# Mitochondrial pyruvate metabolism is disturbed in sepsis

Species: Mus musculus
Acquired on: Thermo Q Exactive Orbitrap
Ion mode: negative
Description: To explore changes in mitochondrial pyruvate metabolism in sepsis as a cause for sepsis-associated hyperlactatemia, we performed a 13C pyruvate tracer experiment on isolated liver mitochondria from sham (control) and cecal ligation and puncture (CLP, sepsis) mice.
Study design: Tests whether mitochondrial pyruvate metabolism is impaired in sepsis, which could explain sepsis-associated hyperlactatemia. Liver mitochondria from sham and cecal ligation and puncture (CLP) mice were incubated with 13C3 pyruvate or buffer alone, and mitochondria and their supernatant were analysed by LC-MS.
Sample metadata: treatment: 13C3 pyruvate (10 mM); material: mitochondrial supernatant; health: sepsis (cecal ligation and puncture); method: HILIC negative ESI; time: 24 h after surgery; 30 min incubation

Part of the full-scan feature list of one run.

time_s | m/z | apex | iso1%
1767 | 441.332 | 7.7e5 | 27
1767 | 393.310 | 3.9e5 | -
1767 | 405.251 | 3.0e5 | -
1767 | 369.274 | 4.6e6 | 19
1768 | 199.170 | 3.9e6 | -
1768 | 348.252 | 4.3e5 | -
1768 | 212.080 | 3.2e5 | -
1770 | 469.328 | 7.2e5 | -
1770 | 414.332 | 6.3e5 | -
1770 | 491.348 | 5.7e5 | -
1770 | 341.315 | 3.3e5 | -
1770 | 270.206 | 1.3e6 | 17
1770 | 212.069 | 4.3e5 | -
1770 | 332.242 | 3.2e5 | -
1771 | 354.310 | 4.7e5 | -
1771 | 441.252 | 9.3e6 | 20
1771 | 250.144 | 4.7e6 | 16
1771 | 357.274 | 4.0e6 | -
1771 | 297.242 | 1.2e6 | -
1771 | 99.009 | 7.2e5 | -
1771 | 156.139 | 4.4e5 | -
1771 | 297.253 | 4.0e5 | -
1771 | 437.107 | 3.5e5 | -
1772 | 341.126 | 1.9e6 | -
1772 | 281.105 | 3.7e5 | -
1773 | 451.353 | 7.2e5 | -
1773 | 213.074 | 4.2e5 | -
1773 | 410.290 | 3.4e5 | -
1773 | 210.150 | 8.1e6 | 13
1773 | 358.277 | 8.6e5 | -
1773 | 536.407 | 6.3e5 | -
1773 | 200.173 | 5.5e5 | -
1773 | 387.285 | 3.3e5 | -
1774 | 401.337 | 7.0e5 | -
1774 | 398.309 | 3.7e5 | -
1774 | 321.309 | 3.1e5 | -
1775 | 485.278 | 5.6e6 | 23
1775 | 337.284 | 1.7e6 | 23
1775 | 380.326 | 5.1e5 | -
1775 | 377.316 | 4.4e5 | -
1775 | 449.301 | 2.0e6 | 28
1775 | 366.263 | 7.9e5 | -
1777 | 320.305 | 1.2e6 | -
1777 | 479.385 | 7.2e5 | 37
1777 | 500.370 | 3.2e5 | -
1778 | 359.253 | 7.3e5 | -
1778 | 529.305 | 2.6e6 | 28
1778 | 295.201 | 2.2e6 | 19
1779 | 466.365 | 4.2e5 | -
1779 | 98.061 | 3.5e5 | -
1779 | 257.211 | 3.3e5 | -
1779 | 471.380 | 3.2e5 | -
1780 | 421.306 | 1.1e6 | -
1780 | 421.378 | 5.9e5 | -
1781 | 462.151 | 4.6e5 | -
1781 | 212.070 | 3.8e5 | -
1781 | 272.222 | 2.8e6 | -
1781 | 352.247 | 1.7e6 | 25
1781 | 573.332 | 1.7e6 | 25
1781 | 324.253 | 1.2e6 | 26
1781 | 430.328 | 1.1e6 | -
1781 | 489.333 | 4.0e5 | -
1781 | 341.250 | 3.6e5 | -
1782 | 168.176 | 7.5e5 | -
1782 | 362.253 | 2.3e6 | 21
1783 | 340.247 | 1.6e6 | -
1783 | 578.490 | 7.4e5 | -
1783 | 213.074 | 4.1e5 | -
1783 | 617.358 | 8.2e5 | 33
1784 | 262.180 | 7.5e5 | -
1784 | 661.383 | 5.1e5 | -
1784 | 443.312 | 3.3e5 | -
1785 | 205.159 | 2.1e6 | 16
1785 | 439.317 | 1.1e6 | 27
1785 | 379.295 | 8.8e5 | -
1785 | 165.041 | 5.8e5 | -
1785 | 273.225 | 5.3e5 | -
1785 | 269.186 | 4.9e5 | -
1785 | 269.222 | 4.0e5 | -
1785 | 490.364 | 3.3e5 | -
1786 | 213.074 | 3.5e5 | -
1786 | 360.227 | 7.5e5 | -
1786 | 415.353 | 4.4e5 | -
1786 | 428.312 | 3.5e5 | -
1786 | 325.248 | 3.4e5 | -
1787 | 212.080 | 3.7e5 | -
1787 | 436.362 | 3.0e5 | -
1789 | 435.358 | 9.9e5 | -
1789 | 327.178 | 5.0e5 | -
1789 | 498.354 | 4.4e5 | -
1789 | 399.285 | 1.1e6 | 25
1789 | 414.285 | 9.4e5 | -
1789 | 422.337 | 4.4e5 | -
1789 | 305.211 | 3.9e5 | -
1790 | 391.253 | 4.1e5 | -
1790 | 418.306 | 3.5e5 | -
1790 | 139.076 | 2.3e6 | -
1791 | 192.139 | 5.3e5 | -
1791 | 213.197 | 5.1e5 | -
1791 | 213.074 | 4.2e5 | -
1792 | 389.256 | 1.2e6 | -
1792 | 404.279 | 3.4e5 | -
1792 | 478.328 | 3.1e5 | -
1792 | 346.248 | 1.2e6 | 21
1792 | 444.343 | 3.6e5 | -
1792 | 344.278 | 3.4e5 | -
1792 | 422.290 | 3.1e5 | -
1792 | 511.375 | 3.0e5 | -
1793 | 330.227 | 1.2e6 | 21
1793 | 426.321 | 3.3e5 | -
1793 | 453.332 | 2.0e6 | 30
1794 | 347.268 | 4.7e5 | -
1794 | 372.274 | 3.7e5 | -
1794 | 269.211 | 8.0e5 | -
1794 | 482.359 | 4.4e5 | -
1794 | 415.307 | 3.7e5 | -
1794 | 476.385 | 3.4e5 | -
1794 | 335.269 | 3.0e5 | -
1795 | 402.128 | 3.0e5 | -
1796 | 293.186 | 4.2e5 | -
1796 | 463.148 | 4.0e5 | -
1797 | 227.212 | 6.8e5 | -
1797 | 542.454 | 6.5e5 | -
1797 | 320.198 | 5.4e5 | -
1797 | 415.259 | 5.1e5 | -
1797 | 376.261 | 3.5e5 | -
1797 | 454.372 | 3.4e5 | -
1797 | 486.354 | 3.3e5 | -
1797 | 296.222 | 2.8e6 | -
1797 | 433.306 | 2.0e6 | 28
1797 | 407.290 | 7.3e5 | -
1797 | 429.332 | 4.8e5 | -
1797 | 492.380 | 3.8e5 | -
1797 | 653.301 | 3.1e5 | -
1798 | 397.306 | 1.9e6 | -
1798 | 297.253 | 7.2e5 | -
1798 | 213.074 | 4.4e5 | -
1798 | 475.167 | 3.6e5 | -
1798 | 301.059 | 3.1e5 | -
1798 | 461.151 | 2.6e6 | -
1798 | 485.359 | 1.4e6 | 34
1798 | 401.129 | 1.4e6 | -
1798 | 470.359 | 3.3e5 | -
1800 | 337.204 | 5.2e6 | 18
1800 | 398.309 | 5.1e5 | -
1800 | 361.247 | 4.7e5 | -
1800 | 415.145 | 3.1e5 | -
1801 | 550.459 | 9.9e5 | -
1801 | 468.352 | 5.1e5 | -
1801 | 402.285 | 4.9e5 | -
1801 | 297.225 | 4.8e5 | -
1802 | 299.258 | 1.1e6 | 22
1802 | 212.070 | 4.6e5 | -
1802 | 473.338 | 3.0e5 | -
1802 | 467.349 | 1.7e6 | -
1802 | 225.185 | 4.5e5 | -
1802 | 294.206 | 3.5e5 | -
1803 | 407.327 | 1.0e6 | -
1804 | 334.285 | 4.0e5 | -
1804 | 500.370 | 3.8e5 | -
1804 | 551.462 | 3.5e5 | -
1804 | 213.074 | 4.6e5 | -
1805 | 342.263 | 1.2e6 | -
1805 | 271.227 | 2.8e6 | -
1806 | 483.343 | 1.1e6 | 33
1806 | 213.186 | 1.1e6 | -
1806 | 424.305 | 5.1e5 | -
1806 | 403.295 | 3.6e5 | -
1806 | 320.258 | 3.6e5 | -
1806 | 380.279 | 5.9e6 | 24
1806 | 376.269 | 1.8e6 | -
1806 | 377.271 | 8.5e5 | -
1806 | 531.317 | 4.8e5 | -
1807 | 284.222 | 1.0e7 | 16
1807 | 393.284 | 5.1e5 | -
1807 | 272.230 | 5.1e5 | -
1807 | 399.358 | 4.0e5 | -
1808 | 326.268 | 4.6e5 | -
1808 | 470.396 | 3.5e5 | -
1808 | 368.279 | 1.0e6 | -
1808 | 505.301 | 8.8e5 | 33
1809 | 339.198 | 5.7e6 | 20
1809 | 425.345 | 3.1e5 | -
1809 | 299.232 | 3.5e6 | 18
1809 | 459.343 | 3.4e5 | -
1809 | 395.327 | 3.1e5 | -
1810 | 369.274 | 2.8e6 | 23
1810 | 429.296 | 1.3e6 | 23
1810 | 449.337 | 4.2e5 | -
1810 | 387.285 | 3.1e5 | -
1811 | 381.230 | 3.7e6 | 19
1811 | 424.342 | 1.1e6 | -
1811 | 385.342 | 5.4e5 | -
1812 | 512.443 | 4.9e5 | 37
1812 | 486.427 | 3.2e5 | -
1813 | 197.154 | 1.9e6 | 13
1813 | 351.252 | 1.2e6 | 21
1813 | 405.310 | 5.9e5 | -
1813 | 213.074 | 4.4e5 | -
1813 | 653.301 | 4.1e5 | -
1813 | 142.124 | 4.1e6 | 9
1813 | 386.289 | 1.4e6 | -
1813 | 376.261 | 1.2e6 | 23
1813 | 405.286 | 1.1e6 | -
1815 | 212.070 | 4.6e5 | -
1815 | 406.295 | 4.4e5 | -
1815 | 378.258 | 3.7e5 | -
1816 | 388.284 | 5.6e5 | -
1816 | 493.328 | 4.3e5 | -
1816 | 424.353 | 3.6e5 | -
1816 | 387.293 | 3.4e5 | -
1816 | 382.269 | 3.1e5 | -
1816 | 430.364 | 2.6e6 | -
1816 | 425.256 | 2.0e6 | 22
1816 | 341.279 | 4.7e5 | -
1816 | 484.375 | 3.3e5 | -
1817 | 393.310 | 1.7e6 | 24
1817 | 290.175 | 3.0e5 | -
1817 | 442.291 | 3.0e5 | -
1817 | 212.070 | 5.8e5 | -
1818 | 319.226 | 1.3e6 | 22
1818 | 431.367 | 6.3e5 | -
1819 | 418.306 | 4.7e5 | -
1819 | 384.252 | 3.7e5 | -
1819 | 332.269 | 3.5e5 | -
1819 | 130.944 | 9.6e6 | -
1820 | 345.192 | 7.4e5 | -
1820 | 478.328 | 5.8e5 | -
1820 | 139.040 | 3.2e5 | -
1821 | 251.201 | 1.4e6 | 19
1821 | 431.312 | 1.1e6 | 24
1821 | 487.353 | 5.1e5 | -
1821 | 469.283 | 1.2e6 | 23
1821 | 304.227 | 8.5e5 | -
1822 | 196.170 | 1.8e6 | 15
1822 | 370.342 | 7.7e5 | -
1823 | 212.080 | 4.1e5 | -
1823 | 512.407 | 3.2e5 | -
1823 | 114.092 | 1.6e6 | -
1823 | 426.369 | 6.2e5 | -
1824 | 301.165 | 3.6e5 | -
1824 | 513.310 | 6.6e5 | -
1824 | 367.295 | 4.1e5 | -
1825 | 346.248 | 1.7e6 | 20
1825 | 496.411 | 1.6e6 | -
1825 | 406.270 | 1.2e6 | 25
1825 | 361.185 | 4.6e5 | -
1825 | 404.304 | 3.4e5 | -
1826 | 406.307 | 1.5e6 | -
1826 | 321.209 | 5.3e5 | -
1826 | 254.175 | 4.0e5 | -
1826 | 398.309 | 3.6e5 | -
1826 | 220.146 | 3.1e5 | -
1827 | 368.326 | 2.7e6 | 24
1827 | 239.201 | 6.7e5 | -
1827 | 428.348 | 4.7e6 | 24
1827 | 401.301 | 1.7e6 | -
1827 | 414.332 | 3.1e5 | -
1828 | 416.300 | 1.7e6 | -
1828 | 391.272 | 1.2e6 | -
1828 | 272.222 | 8.3e5 | -
1829 | 403.272 | 7.8e5 | -
1829 | 311.269 | 3.5e5 | -
1830 | 227.212 | 6.9e6 | 14
1830 | 427.317 | 6.2e6 | 24
1830 | 417.304 | 4.0e5 | -
1830 | 90.734 | 3.6e5 | -
1830 | 254.370 | 4.1e6 | -
1830 | 353.315 | 6.3e5 | -
1830 | 556.470 | 4.1e5 | -
1830 | 414.340 | 3.8e5 | -
1831 | 139.076 | 9.7e5 | -
1831 | 486.391 | 8.7e5 | -
1831 | 497.415 | 5.1e5 | -
1831 | 366.311 | 4.3e5 | -
1831 | 443.312 | 3.8e5 | -
1831 | 393.269 | 3.6e5 | -
1831 | 475.354 | 3.5e5 | -
1832 | 295.238 | 3.0e5 | -
1832 | 471.343 | 3.9e5 | -
1833 | 413.373 | 6.0e6 | 24
1833 | 413.337 | 1.5e6 | -
1833 | 402.304 | 4.0e5 | -
1833 | 335.269 | 3.3e5 | -
1834 | 158.119 | 1.0e7 | 10
1834 | 283.238 | 4.6e6 | 19
1834 | 248.201 | 8.8e5 | -
1834 | 484.411 | 3.3e5 | -
1834 | 240.233 | 1.1e6 | -
1834 | 99.009 | 7.7e5 | -
1835 | 314.391 | 5.7e5 | -
1835 | 586.646 | 3.6e5 | -
1836 | 501.354 | 8.9e5 | 29
1836 | 256.377 | 5.1e5 | -
1836 | 610.675 | 3.2e5 | -
1837 | 457.327 | 3.7e5 | -
1838 | 252.358 | 1.8e6 | -
1838 | 340.284 | 5.6e5 | -
1838 | 254.363 | 4.2e5 | -
1838 | 255.374 | 8.1e6 | 5
1838 | 507.380 | 3.8e5 | -
1838 | 487.394 | 3.2e5 | -
1838 | 509.360 | 3.1e5 | -
1839 | 209.142 | 3.5e5 | -
1839 | 526.459 | 2.2e6 | 33
1839 | 353.279 | 1.5e6 | 24
1839 | 452.337 | 3.8e5 | -
1839 | 349.284 | 3.2e5 | -
1839 | 497.359 | 3.1e5 | -
1840 | 408.358 | 9.7e5 | 23
1840 | 227.201 | 8.3e6 | 16
1841 | 212.080 | 3.8e5 | -
1842 | 172.098 | 3.3e6 | -
1842 | 424.342 | 2.0e6 | 28
1842 | 364.320 | 3.8e5 | -
1843 | 415.353 | 6.5e5 | 23
1843 | 417.332 | 2.9e6 | 24
1843 | 241.217 | 1.6e6 | -
1843 | 369.274 | 1.6e6 | 22
1843 | 285.254 | 3.7e5 | -
1843 | 454.372 | 3.7e5 | -
1844 | 338.268 | 7.4e5 | -
1844 | 465.406 | 5.1e5 | -
1844 | 499.338 | 6.4e5 | -
1844 | 481.364 | 3.5e5 | -
1846 | 428.393 | 4.7e6 | -
1846 | 530.370 | 7.8e5 | -
1846 | 300.272 | 3.1e5 | -
1847 | 483.380 | 3.0e6 | 29
1847 | 356.298 | 1.6e6 | -
1847 | 353.268 | 8.6e5 | -
1847 | 343.294 | 3.0e5 | -
1847 | 403.316 | 9.4e5 | 24
1848 | 423.358 | 7.1e5 | 29
1848 | 355.294 | 7.2e6 | -
1848 | 254.248 | 2.8e6 | 17
1848 | 429.396 | 6.3e5 | -
1850 | 318.242 | 4.0e6 | 21
1850 | 239.059 | 4.5e5 | -
1850 | 299.269 | 1.5e6 | -
1851 | 382.294 | 3.6e6 | 26
1851 | 322.273 | 5.8e5 | -
1851 | 324.253 | 4.9e5 | -
1851 | 554.454 | 4.0e5 | -
1851 | 444.343 | 1.6e6 | -
1851 | 286.238 | 6.6e5 | -
1851 | 360.293 | 3.1e5 | -
1854 | 407.326 | 1.0e6 | -
1854 | 409.342 | 9.6e5 | 29
1854 | 519.380 | 3.7e5 | -
1854 | 473.282 | 5.0e6 | 33
1854 | 359.289 | 1.3e6 | -
1854 | 411.358 | 3.4e5 | -
1854 | 412.269 | 3.4e5 | -
1855 | 445.346 | 3.8e5 | -
1855 | 384.321 | 8.7e5 | 24
1857 | 405.303 | 6.9e6 | -
1857 | 468.380 | 1.5e6 | 28
1857 | 471.380 | 7.3e5 | 27
1857 | 283.274 | 4.6e5 | -
1857 | 147.030 | 3.6e5 | -
1857 | 479.348 | 3.6e5 | -
1858 | 341.315 | 4.0e5 | -
1858 | 402.340 | 4.7e5 | -
1859 | 225.197 | 5.5e5 | -
1859 | 439.353 | 4.0e5 | -
1859 | 130.944 | 8.9e6 | -
1859 | 253.216 | 5.0e6 | -
1859 | 486.427 | 4.4e5 | -
1859 | 299.258 | 3.9e5 | -
1860 | 379.331 | 3.3e5 | -
1861 | 442.364 | 5.6e5 | -
1861 | 388.295 | 6.3e5 | -
1861 | 372.274 | 3.7e5 | -
1862 | 401.337 | 1.9e6 | -
1862 | 455.348 | 1.0e6 | -
1862 | 481.400 | 5.7e5 | -
1863 | 323.152 | 1.1e6 | -
1863 | 254.220 | 8.8e5 | -
1863 | 314.269 | 7.0e5 | -
1863 | 317.210 | 3.5e5 | -
1865 | 414.285 | 4.2e5 | -
1865 | 398.309 | 3.5e5 | -
1865 | 456.351 | 3.0e5 | -
1866 | 383.173 | 4.7e6 | 10
1866 | 448.317 | 8.0e5 | 26
1866 | 312.253 | 4.7e5 | -
1866 | 469.400 | 4.5e5 | -
1867 | 323.269 | 3.9e5 | -
1868 | 376.320 | 8.1e5 | 27
1868 | 384.177 | 5.2e5 | -
1870 | 125.097 | 6.1e5 | -
1870 | 484.375 | 3.2e5 | -
1872 | 254.248 | 4.1e6 | -
1872 | 476.278 | 6.2e5 | -
1873 | 529.478 | 3.7e5 | -
1874 | 255.251 | 7.0e5 | -
1874 | 399.358 | 3.9e5 | -
1875 | 241.217 | 4.0e6 | 15
1875 | 556.386 | 1.1e6 | 35
